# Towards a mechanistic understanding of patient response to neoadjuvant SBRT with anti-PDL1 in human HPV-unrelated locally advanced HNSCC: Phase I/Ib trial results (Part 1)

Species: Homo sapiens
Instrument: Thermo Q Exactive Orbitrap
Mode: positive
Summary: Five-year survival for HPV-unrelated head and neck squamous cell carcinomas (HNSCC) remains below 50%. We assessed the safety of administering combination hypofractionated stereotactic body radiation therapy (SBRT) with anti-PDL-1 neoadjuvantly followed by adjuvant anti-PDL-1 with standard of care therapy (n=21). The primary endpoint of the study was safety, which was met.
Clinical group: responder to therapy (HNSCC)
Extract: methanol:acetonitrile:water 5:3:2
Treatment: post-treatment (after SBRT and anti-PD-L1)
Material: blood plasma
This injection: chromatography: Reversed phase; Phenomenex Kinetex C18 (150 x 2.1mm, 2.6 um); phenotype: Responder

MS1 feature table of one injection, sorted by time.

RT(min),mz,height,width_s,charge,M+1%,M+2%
1.28,76.077,2.1e4,5,-,-,-
1.29,139.982,1.9e5,21,-,-,-
1.29,185.128,3.0e4,6,-,-,-
1.29,155.974,2.8e4,3,-,-,-
1.29,130.077,2.8e4,14,-,-,-
1.29,168.102,2.4e4,5,-,-,-
1.29,81.034,2.2e4,7,-,-,-
1.29,129.102,2.0e4,3,-,-,-
1.29,141.065,3.2e4,4,-,-,-
1.29,153.055,2.5e4,27,-,-,-
1.30,85.040,3.2e4,51,-,-,-
1.30,197.117,2.8e4,32,-,-,-
1.30,121.040,2.7e4,6,-,-,-
1.31,150.091,2.5e4,3,-,-,-
1.32,79.019,2.6e5,45,-,-,-
1.32,186.956,2.2e5,29,-,-,-
1.32,176.972,1.9e5,29,-,-,-
1.32,221.051,1.5e5,8,-,-,-
1.32,130.967,9.1e4,29,-,-,-
1.32,159.969,8.9e4,43,-,-,-
1.32,100.025,7.4e4,44,-,-,-
1.32,360.150,5.4e4,34,-,-,-
1.32,156.966,4.9e4,27,-,-,-
1.32,162.998,4.2e4,25,-,-,-
1.32,151.112,4.1e4,55,-,-,-
1.32,256.060,3.7e4,6,-,-,-
1.32,167.977,3.0e4,11,-,-,-
1.32,359.028,2.8e4,8,-,-,-
1.32,109.065,2.8e4,8,-,-,-
1.32,200.201,2.8e4,13,-,-,-
1.32,200.091,2.5e4,4,-,-,-
1.32,162.967,2.2e4,2,-,-,-
1.32,110.020,2.3e5,45,-,-,-
1.32,82.538,2.3e5,45,-,-,-
1.32,200.972,1.5e5,44,-,-,-
1.32,150.014,6.9e4,41,-,-,-
1.32,227.983,5.9e4,25,-,-,-
1.32,120.981,4.3e4,27,-,-,-
1.32,162.007,3.3e4,23,-,-,-
1.32,213.148,3.2e4,24,-,-,-
